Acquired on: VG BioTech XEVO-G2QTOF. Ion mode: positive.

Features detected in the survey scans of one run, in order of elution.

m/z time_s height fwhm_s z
111.522 588 5.6e2 1 -
641.428 588 6.5e2 2 -
223.987 589 3.9e2 1 -
184.988 589 6.6e2 1 -
110.019 589 4.1e2 1 -
110.021 589 5.6e2 1 -
642.447 589 4.1e2 2 -
113.017 589 3.8e2 1 -
184.986 589 6.9e2 2 -
223.990 589 3.5e2 2 -
641.461 590 4.5e2 1 -
184.982 590 7.4e2 2 -
641.432 590 4.9e2 1 -
641.446 591 5.8e2 2 -
111.520 594 4.8e2 2 1
223.985 594 3.5e2 1 -
186.980 594 3.9e2 4 -
113.018 595 3.8e2 0 -
156.992 595 3.6e2 1 -
184.986 595 8.4e2 8 -
90.507 595 6.3e2 2 -
186.982 596 4.4e2 2 -
130.050 596 3.5e2 6 -
140.998 597 4.0e2 2 -
111.522 597 5.2e2 2 -
284.911 597 3.8e2 2 -
436.280 598 5.4e2 2 -
223.989 598 4.2e2 3 -
497.338 599 4.0e2 1 -
282.273 599 3.7e2 1 -
110.021 599 3.5e2 1 -
455.296 599 7.4e2 3 1
277.182 599 4.5e2 1 -
615.420 599 3.8e2 1 1
436.286 600 4.6e2 1 -
455.298 601 4.7e2 1 1
262.144 601 5.8e2 2 -
186.981 601 3.8e2 1 -
284.909 601 3.4e2 2 -
110.019 602 4.1e2 2 -
278.189 602 3.5e2 1 -
262.140 602 4.5e2 2 -
90.508 602 5.1e2 1 -
161.094 602 4.0e2 1 -
399.253 603 4.6e2 1 -
112.518 603 3.6e2 1 -
223.993 604 4.4e2 1 -
140.995 604 3.9e2 3 -
90.508 604 5.2e2 2 -
186.983 604 3.6e2 1 -
399.247 604 3.6e2 2 -
184.985 605 8.6e2 9 -
223.987 605 3.9e2 3 -
129.055 605 5.3e2 3 -
141.983 606 6.2e2 3 -
223.988 606 3.7e2 1 -
130.050 607 3.8e2 1 -
112.519 607 3.9e2 1 -
657.221 607 5.0e2 1 -
223.985 608 4.1e2 1 -
90.506 608 4.7e2 1 -
223.995 609 4.6e2 1 -
110.019 609 3.5e2 1 -
90.509 609 4.4e2 1 -
111.521 609 4.9e2 2 -
223.989 610 6.3e2 2 -
156.990 610 4.2e2 1 -
90.507 612 5.5e2 1 -
223.992 612 5.2e2 2 -
130.053 612 3.5e2 1 -
140.994 613 3.5e2 2 -
110.020 613 3.4e2 1 -
156.988 613 3.5e2 1 -
130.050 614 4.0e2 3 -
223.987 614 5.3e2 3 -
141.980 614 3.8e2 1 -
186.979 614 4.3e2 1 -
111.523 614 4.5e2 3 -
184.986 615 9.8e2 12 -
186.982 615 4.3e2 2 -
195.995 615 3.4e2 1 -
90.509 615 4.4e2 1 -
284.911 615 3.7e2 3 -
178.991 616 3.5e2 1 -
110.021 617 3.4e2 1 -
113.017 617 3.4e2 1 -
284.911 618 3.9e2 1 -
195.991 618 4.1e2 1 -
223.989 619 5.8e2 3 -
111.521 619 4.7e2 2 -
178.989 619 4.0e2 1 -
156.989 620 3.8e2 1 -
223.986 620 5.8e2 1 -
195.994 621 4.2e2 3 -
158.961 621 3.6e2 0 -
182.963 621 5.0e2 1 -
156.990 621 4.0e2 2 -
284.911 621 3.6e2 2 -
90.507 622 6.6e2 2 -
284.906 622 3.6e2 1 -
223.988 623 6.2e2 4 -
130.050 623 4.3e2 6 -
141.983 623 6.3e2 7 -
140.996 625 4.3e2 5 -
186.979 625 3.8e2 2 -
111.521 625 5.9e2 1 -
111.524 626 3.5e2 1 -
186.982 626 4.4e2 2 -
113.016 628 3.9e2 1 -
284.913 628 3.7e2 3 -
140.993 628 4.1e2 1 -
90.506 628 4.4e2 1 -
182.963 628 4.0e2 3 -
156.992 629 4.0e2 1 -
227.198 629 3.6e2 1 -
131.536 630 3.9e2 1 -
178.993 631 3.8e2 2 -
195.995 631 3.5e2 5 -
377.290 631 3.9e2 3 -
284.916 631 4.2e2 1 -
227.201 631 8.9e2 3 -
110.020 631 3.5e2 1 -
141.984 631 7.5e2 6 -
422.350 632 3.6e2 1 -
641.454 632 5.8e2 1 -
642.449 632 6.0e2 1 -
111.522 632 7.7e2 1 -
186.981 633 5.2e2 4 -
178.992 633 3.7e2 2 -
641.441 633 9.8e2 3 1
223.991 634 6.5e2 1 1
140.995 634 5.7e2 4 -
284.912 634 4.4e2 2 -
642.450 634 3.6e2 1 -
195.991 634 3.6e2 1 -
91.504 634 3.8e2 1 -
156.991 634 3.8e2 1 -
111.518 635 5.2e2 1 -
178.989 635 4.5e2 1 -
641.433 635 3.9e2 1 -
186.979 635 4.3e2 1 -
113.017 635 4.3e2 2 -
110.020 635 3.4e2 2 -
353.266 636 3.9e2 1 -
186.982 636 4.9e2 2 -
111.521 636 5.6e2 3 -
90.507 637 6.4e2 4 -
91.505 637 3.7e2 2 -
141.983 637 7.5e2 4 -
113.017 637 4.4e2 1 -
261.223 637 3.4e2 1 -
223.988 637 8.3e2 5 -
111.524 638 3.7e2 1 -
284.907 638 3.8e2 1 -
223.989 639 7.1e2 4 -
182.962 639 5.5e2 1 -
141.986 639 5.2e2 2 -
110.019 640 3.6e2 1 -
113.018 640 5.1e2 1 -
284.911 641 4.4e2 4 -
184.981 642 4.4e2 1 -
90.507 642 4.4e2 1 -
353.273 643 6.0e2 1 -
261.222 643 6.7e2 2 -
223.989 643 4.8e2 2 -
353.268 644 8.7e2 1 -
195.995 644 4.2e2 1 -
261.218 645 5.6e2 1 1
223.985 645 3.7e2 1 -
90.508 645 3.6e2 1 -
111.522 645 3.4e2 2 -
223.989 646 3.6e2 4 -
112.021 646 3.8e2 1 -
139.990 647 4.7e2 1 -
283.269 648 4.4e2 1 -
368.423 649 5.4e2 2 -
368.427 649 3.6e2 1 -
599.413 651 3.9e2 1 -
526.443 651 3.4e2 1 -
267.270 651 3.6e2 1 -
482.411 652 3.7e2 1 -
510.425 652 4.5e2 1 -
223.986 652 3.7e2 1 -
644.485 652 4.3e2 1 -
798.495 652 3.9e2 2 -
606.248 652 4.8e2 2 -
190.961 652 4.6e2 1 -
614.471 652 4.0e2 2 -
702.533 652 3.4e2 3 -
228.233 652 4.1e2 2 -
465.380 652 3.8e2 2 -
615.401 653 3.7e2 2 -
609.445 653 3.6e2 0 -
265.254 653 4.0e2 4 -
644.504 653 3.5e2 1 -
223.990 653 4.7e2 3 -
614.498 653 4.7e2 1 -
526.438 653 6.0e2 1 -
336.328 653 5.6e2 1 -
599.412 653 4.8e2 1 -
